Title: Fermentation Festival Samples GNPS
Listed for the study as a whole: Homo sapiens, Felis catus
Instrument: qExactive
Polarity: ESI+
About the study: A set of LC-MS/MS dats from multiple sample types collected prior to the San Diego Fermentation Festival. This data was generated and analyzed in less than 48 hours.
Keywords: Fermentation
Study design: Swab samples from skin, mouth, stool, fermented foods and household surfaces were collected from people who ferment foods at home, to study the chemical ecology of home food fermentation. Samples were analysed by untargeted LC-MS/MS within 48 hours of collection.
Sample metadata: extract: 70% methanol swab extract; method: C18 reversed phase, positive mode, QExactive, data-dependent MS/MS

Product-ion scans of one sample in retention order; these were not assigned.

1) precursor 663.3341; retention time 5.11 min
189.1116:24 | 211.0941:114 | 227.1271:92 | 249.1093:488 | 335.2174:23 | 351.1201:23 | 437.2139:227 | 475.2296:442 | 663.3298:1000

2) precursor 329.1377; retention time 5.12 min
105.0337:130 | 119.0492:374 | 149.0596:741 | 163.0751:1000

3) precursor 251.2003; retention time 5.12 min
107.0858:336 | 109.1014:802 | 111.0805:124 | 119.0858:265 | 121.1013:406 | 123.1170:332 | 127.1116:143 | 133.1011:150 | 135.1167:755 | 137.0959:440 | 141.0907:1000 | 149.0960:138 | 149.1327:207 | 151.1118:393 | 163.1121:120 | 191.1791:678 | 195.1143:452 | 215.1792:166 | 219.1744:264 | 223.1454:131 | 233.1897:118 | 251.1988:546

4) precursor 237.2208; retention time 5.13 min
105.0702:35 | 107.0859:406 | 109.0651:267 | 109.1014:514 | 111.0806:97 | 111.1172:197 | 113.0964:75 | 121.1013:795 | 123.1169:413 | 125.0959:124 | 135.1168:841 | 137.1324:302 | 139.1112:76 | 149.1323:572 | 151.1480:39 | 153.1271:78 | 163.1481:354 | 177.1636:166 | 191.1783:35 | 219.1759:34 | 219.2105:995 | 237.2209:1000

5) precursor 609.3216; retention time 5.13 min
109.1012:22 | 125.0956:64 | 133.1002:13 | 169.1014:12 | 171.1008:19 | 171.1156:14 | 189.1118:81 | 195.0991:124 | 199.8040:13 | 211.0941:204 | 227.1276:147 | 277.0950:13 | 399.2352:20 | 421.2186:440 | 437.2135:220 | 439.2261:12 | 461.3130:12 | 493.8997:13 | 521.1421:12 | 568.2699:13 | 591.3512:15 | 609.3210:1000

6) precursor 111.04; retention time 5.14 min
106.0150:1000

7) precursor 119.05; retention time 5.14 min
106.0414:24 | 107.0494:40 | 109.0650:380 | 119.0493:1000

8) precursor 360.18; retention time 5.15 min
105.0338:144 | 105.0702:21 | 149.0596:1000 | 163.0751:106 | 167.1432:21 | 177.0908:734 | 279.2310:55

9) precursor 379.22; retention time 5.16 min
175.0153:1000 | 193.0258:346 | 249.0882:230

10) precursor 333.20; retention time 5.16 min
105.0337:129 | 106.0370:64 | 107.0857:22 | 109.1015:26 | 149.0595:1000 | 150.0629:898 | 280.2353:20 | 333.2032:431

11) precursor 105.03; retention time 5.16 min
103.0546:39 | 105.0338:1000

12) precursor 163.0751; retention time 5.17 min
105.0338:158 | 109.0651:16 | 116.9663:16 | 119.0492:415 | 139.9820:133 | 163.0751:1000

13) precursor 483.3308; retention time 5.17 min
107.0859:81 | 123.0805:862 | 125.0961:279 | 135.0805:76 | 153.0905:60 | 163.0755:76 | 171.1019:101 | 189.1120:327 | 277.2152:80 | 287.2006:179 | 291.2313:85 | 293.2122:131 | 307.2252:106 | 319.2260:71 | 383.2938:137 | 401.3044:549 | 411.2885:199 | 419.3150:458 | 429.2994:1000 | 447.3095:521 | 465.3220:165 | 483.3264:103

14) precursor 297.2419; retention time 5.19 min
107.0858:667 | 109.1013:836 | 111.0806:224 | 119.0857:215 | 121.1012:1000 | 123.1169:559 | 125.0962:337 | 133.1010:221 | 135.1166:755 | 137.1322:350 | 141.1273:382 | 147.1165:213 | 149.0960:276 | 149.1323:568 | 151.1483:217 | 155.1425:292 | 163.1113:211 | 181.1586:244 | 233.2257:271 | 243.2099:313 | 261.2207:753 | 279.2318:703

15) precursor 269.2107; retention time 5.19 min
107.0858:245 | 109.1013:236 | 111.0804:82 | 113.0962:160 | 121.1012:332 | 123.1167:203 | 125.0961:820 | 133.1012:85 | 135.0802:151 | 135.1167:256 | 141.1272:481 | 145.1009:64 | 149.0957:100 | 149.1323:116 | 153.0907:63 | 155.1064:1000 | 159.1167:68 | 205.1951:163 | 215.1790:139 | 223.2051:270 | 233.1899:173 | 251.2009:243

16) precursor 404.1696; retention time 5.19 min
105.0338:705 | 149.0596:1000 | 177.0546:63 | 221.0805:160

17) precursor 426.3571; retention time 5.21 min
105.0339:69 | 107.0857:20 | 109.1013:116 | 121.1012:32 | 123.1169:36 | 133.1010:29 | 137.1326:29 | 161.1329:24 | 163.0753:69 | 307.2625:1000 | 426.3594:133

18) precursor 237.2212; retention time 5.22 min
107.0858:441 | 109.1014:480 | 111.0806:114 | 111.1170:178 | 113.0599:62 | 121.1013:671 | 123.1168:356 | 125.0597:82 | 125.0957:82 | 127.1115:40 | 135.1167:758 | 137.1322:191 | 139.1115:68 | 149.1322:552 | 151.1482:67 | 163.1480:323 | 177.1628:172 | 191.1791:76 | 209.1897:36 | 219.1753:63 | 219.2106:917 | 237.2208:1000

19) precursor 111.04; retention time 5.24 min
101.0840:991 | 104.9355:1000

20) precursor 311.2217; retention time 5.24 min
107.0859:397 | 109.1015:434 | 113.0963:234 | 119.0856:315 | 121.1012:433 | 125.0961:941 | 133.1010:315 | 135.1164:270 | 137.0960:230 | 139.1115:249 | 149.0959:394 | 151.1116:451 | 163.1117:431 | 165.1273:244 | 167.1069:373 | 177.1272:273 | 181.1223:217 | 193.1219:257 | 195.1265:221 | 247.2056:753 | 275.2003:808 | 293.2109:1000

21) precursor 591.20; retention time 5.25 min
102.0678:104 | 105.0338:104 | 117.0905:29 | 133.0858:366 | 163.0753:581 | 177.1123:42 | 209.1676:21 | 227.1283:25 | 237.2548:22 | 307.0938:1000 | 307.2240:23 | 411.3251:470 | 474.2586:22

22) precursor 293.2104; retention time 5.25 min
105.0701:107 | 107.0858:168 | 109.0650:119 | 109.1013:148 | 119.0858:147 | 121.1013:176 | 125.0963:228 | 127.1117:120 | 131.0854:171 | 135.1168:138 | 145.1010:122 | 149.0959:447 | 151.1116:345 | 159.1163:115 | 163.1117:336 | 165.1272:145 | 177.1269:141 | 179.1428:744 | 223.1325:170 | 247.2053:335 | 275.2003:434 | 293.2101:1000

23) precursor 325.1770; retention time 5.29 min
110.9842:31 | 138.9789:315 | 156.9895:1000 | 213.0520:193

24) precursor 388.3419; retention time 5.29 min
102.0552:22 | 114.0915:86 | 132.1019:1000 | 150.1123:37 | 283.2627:818 | 340.2842:21 | 388.3418:221

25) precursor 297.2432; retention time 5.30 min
107.0857:646 | 109.1013:766 | 119.0855:283 | 121.1012:1000 | 123.1167:373 | 125.0962:354 | 131.0856:278 | 135.0804:207 | 135.1170:515 | 137.1324:252 | 139.1117:453 | 141.1271:405 | 149.0963:316 | 149.1324:292 | 155.1427:564 | 233.2258:207 | 243.2100:313 | 251.1998:229 | 251.2357:209 | 261.2208:718 | 279.1603:224 | 279.2316:620

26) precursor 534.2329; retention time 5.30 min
105.0338:1000 | 106.0370:141 | 113.0598:39 | 149.0596:956 | 163.0752:443 | 164.0785:118 | 193.0856:115 | 197.0119:62 | 215.0226:27 | 227.1269:60 | 311.2210:38 | 341.0694:38 | 351.1412:28 | 381.1008:38 | 399.1105:29 | 503.1365:443 | 504.1398:427 | 505.1435:96

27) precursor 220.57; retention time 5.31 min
105.0338:1000 | 106.0371:39 | 160.9908:31 | 179.0013:218 | 197.0119:633 | 215.0223:194

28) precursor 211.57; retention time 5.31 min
105.0338:1000 | 106.0370:27 | 149.0595:21 | 160.9904:28 | 179.0011:176 | 197.0119:799 | 198.0149:21

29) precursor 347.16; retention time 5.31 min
105.0338:343 | 106.0372:135 | 107.0394:37 | 109.1013:23 | 119.1322:20 | 135.1165:28 | 155.0677:228 | 160.9607:21 | 163.0748:171 | 164.0784:150 | 165.0811:89 | 166.0837:39 | 167.0851:30 | 178.9721:27 | 217.0243:33 | 235.0337:624 | 253.0118:25 | 291.0962:1000 | 291.1209:48 | 347.1549:508

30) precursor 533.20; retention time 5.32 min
105.0338:1000 | 163.0751:563 | 164.0787:22 | 197.0120:90 | 215.0225:34 | 341.0694:38 | 359.0792:31 | 362.1270:89 | 381.0998:51 | 399.1103:51 | 503.1367:967 | 504.1400:113 | 521.1467:23

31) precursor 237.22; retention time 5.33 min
107.0859:365 | 109.1016:540 | 111.0806:143 | 111.1172:146 | 113.0964:31 | 121.1013:751 | 123.1169:307 | 125.0962:103 | 135.1168:812 | 137.1326:244 | 139.1114:51 | 141.0917:31 | 141.1273:31 | 149.1325:554 | 151.1483:55 | 153.1278:36 | 163.1483:280 | 177.1638:138 | 191.1804:43 | 195.1166:36 | 219.2104:945 | 237.2207:1000

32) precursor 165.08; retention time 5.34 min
105.0338:754 | 106.0371:737 | 107.0395:889 | 109.1014:21 | 141.9783:94 | 147.1166:19 | 165.0808:1000

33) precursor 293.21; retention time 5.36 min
107.0859:61 | 119.0855:54 | 121.1013:58 | 125.0598:178 | 130.9793:112 | 131.0855:61 | 133.1010:53 | 135.0801:102 | 141.1274:78 | 149.0963:95 | 150.9836:136 | 151.1115:142 | 153.0542:59 | 163.1111:74 | 181.0625:68 | 182.9742:82 | 193.1591:82 | 212.9838:80 | 247.2050:337 | 253.0146:92 | 275.2005:152 | 293.2089:1000

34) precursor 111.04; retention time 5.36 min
102.9569:1000 | 105.0456:676

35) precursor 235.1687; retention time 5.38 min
105.0339:40 | 105.0702:135 | 107.0858:1000 | 119.0858:35 | 133.1011:161 | 135.1166:24 | 147.1163:31 | 161.0959:23 | 171.0853:32 | 179.1065:65 | 180.0906:29 | 189.1635:79 | 207.1741:36 | 217.1589:35 | 217.1945:56 | 235.1691:222

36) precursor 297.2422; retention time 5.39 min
107.0857:792 | 109.1013:756 | 111.0805:292 | 119.0856:217 | 121.1012:873 | 123.1171:359 | 125.0962:542 | 133.1010:283 | 135.1167:585 | 139.1117:228 | 147.1168:267 | 149.0955:214 | 149.1326:1000 | 153.0910:218 | 161.1324:238 | 177.1272:289 | 183.1378:603 | 195.1379:591 | 243.2106:281 | 251.2368:444 | 261.2210:450 | 279.2312:666

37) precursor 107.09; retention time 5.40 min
101.3290:32 | 105.0702:1000

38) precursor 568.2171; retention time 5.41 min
105.0338:133 | 149.0596:1000 | 193.0857:131

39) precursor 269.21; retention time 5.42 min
107.0858:341 | 109.1015:316 | 111.0806:74 | 119.0859:61 | 121.1013:1000 | 123.1168:215 | 131.0855:78 | 133.1012:85 | 135.1168:695 | 137.1322:82 | 145.1009:72 | 147.1165:81 | 149.1324:264 | 155.1428:88 | 159.1169:90 | 163.1479:88 | 173.1321:71 | 205.1949:626 | 215.1794:259 | 223.2057:86 | 233.1892:153 | 251.1992:116

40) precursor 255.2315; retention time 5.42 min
101.0602:72 | 105.0339:142 | 107.0858:643 | 109.1014:620 | 111.0807:339 | 111.1173:299 | 115.0753:151 | 121.1013:877 | 123.1169:367 | 125.0961:377 | 135.1168:1000 | 137.1326:172 | 139.1116:455 | 149.1322:825 | 153.1271:317 | 163.1479:527 | 167.1426:68 | 177.1635:184 | 195.1375:141 | 199.1113:195 | 219.2108:570 | 237.2211:219

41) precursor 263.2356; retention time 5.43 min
105.0702:128 | 107.0855:173 | 109.1014:659 | 119.0855:266 | 121.1012:278 | 123.1168:363 | 133.1010:322 | 135.1167:257 | 137.1321:96 | 147.1169:236 | 149.1328:254 | 151.1115:84 | 151.1478:100 | 161.1322:269 | 163.1478:214 | 165.1637:162 | 175.1481:232 | 179.1795:123 | 189.1638:157 | 219.2103:93 | 245.2262:973 | 263.2363:1000

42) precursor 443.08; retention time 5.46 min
100.1123:62 | 105.0338:884 | 130.9791:62 | 150.9840:59 | 163.0751:1000 | 182.9734:46 | 191.0152:27 | 209.0256:41 | 212.9831:60 | 235.0048:263 | 253.0153:538 | 281.0107:23 | 293.0468:67 | 311.0573:215 | 339.0322:42 | 357.0413:30 | 397.0715:27

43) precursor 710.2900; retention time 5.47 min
105.0337:180 | 106.0370:44 | 163.0751:201 | 164.0784:63 | 243.0981:27 | 365.1353:502 | 366.1389:1000 | 367.1413:933 | 368.1439:496

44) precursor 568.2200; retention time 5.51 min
105.0338:179 | 149.0597:1000 | 163.0750:105 | 193.0856:121

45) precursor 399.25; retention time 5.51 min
101.0964:374 | 109.1014:45 | 124.9998:91 | 125.0961:33 | 143.0103:253 | 147.1170:27 | 199.0728:640 | 296.2940:37 | 299.1615:63 | 310.3099:1000

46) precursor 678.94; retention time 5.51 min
105.0338:30 | 133.0861:25 | 163.0753:79 | 241.1111:86 | 259.1221:28 | 319.1937:596 | 337.1045:64 | 337.2041:1000 | 355.2147:359 | 365.1356:325 | 366.1380:88 | 381.0992:32 | 399.1105:53 | 557.3077:24 | 618.4252:118 | 661.3392:98

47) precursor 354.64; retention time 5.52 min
105.0338:1000 | 106.0371:76 | 163.0751:503 | 164.0784:55 | 303.0705:41

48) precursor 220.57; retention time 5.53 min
105.0338:1000 | 163.0752:253 | 179.0013:56 | 197.0119:182 | 215.0222:61

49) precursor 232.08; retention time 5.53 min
105.0338:1000 | 106.0371:31 | 163.0751:77 | 179.0012:110 | 197.0119:588 | 215.0223:228

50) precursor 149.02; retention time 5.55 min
105.0338:1000 | 121.0285:45 | 149.0233:292

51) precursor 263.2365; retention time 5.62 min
105.0702:174 | 107.0857:155 | 109.1014:589 | 119.0857:212 | 121.1012:275 | 123.1169:329 | 133.1011:322 | 135.1167:239 | 137.1325:144 | 147.1166:278 | 149.1323:226 | 151.1479:83 | 161.1322:292 | 163.1478:193 | 165.1637:136 | 175.1479:201 | 179.1789:104 | 189.1636:122 | 203.1789:60 | 219.2101:68 | 245.2260:928 | 263.2365:1000

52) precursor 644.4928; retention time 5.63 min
111.1170:70 | 113.1325:30 | 117.0911:110 | 131.0702:46 | 133.0859:1000 | 175.0961:20 | 177.1119:208 | 365.1365:24

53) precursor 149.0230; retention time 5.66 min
105.0338:186 | 111.0443:12 | 121.0285:175 | 149.0232:1000

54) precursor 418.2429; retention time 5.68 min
123.0076:84 | 141.0180:378 | 159.0286:447 | 169.0129:637 | 187.0235:1000 | 197.0077:25 | 197.0804:28 | 215.0183:326 | 225.0754:74 | 243.0859:82 | 271.0806:53 | 299.1485:21

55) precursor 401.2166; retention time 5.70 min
113.0236:25 | 123.0077:232 | 141.0181:854 | 159.0286:708 | 169.0129:901 | 187.0235:1000 | 197.0077:33 | 197.0807:36 | 215.0183:123 | 225.0755:36 | 243.0857:24

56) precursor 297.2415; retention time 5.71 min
107.0857:206 | 109.1014:1000 | 113.0962:102 | 119.0856:96 | 121.1012:302 | 123.1169:422 | 125.0961:197 | 127.1117:158 | 133.1006:112 | 135.1167:251 | 137.1324:141 | 147.1167:148 | 149.1325:147 | 153.1273:93 | 161.1325:94 | 169.1220:653 | 173.1319:117 | 243.2101:91 | 251.2363:88 | 261.2200:119 | 279.2315:387 | 297.2403:184

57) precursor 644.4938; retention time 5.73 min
111.1171:65 | 113.1326:32 | 117.0911:125 | 131.0701:56 | 133.0859:1000 | 169.1950:31 | 177.1119:206 | 221.1389:24

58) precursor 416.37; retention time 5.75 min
114.0915:77 | 132.1019:1000 | 150.1122:40 | 311.2938:825 | 416.3723:245

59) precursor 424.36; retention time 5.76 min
111.1170:47 | 113.1330:26 | 117.0911:30 | 133.0859:1000 | 151.0963:86 | 169.1948:24 | 177.1119:165 | 195.1227:72 | 239.1485:229 | 401.1663:55 | 407.3356:24

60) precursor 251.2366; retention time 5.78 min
107.0858:65 | 109.1014:381 | 121.1012:163 | 123.1171:72 | 135.1168:107 | 141.1272:133 | 149.1319:24 | 151.1478:105 | 153.1276:35 | 169.1584:1000 | 183.1746:35 | 233.2261:48 | 251.2364:512
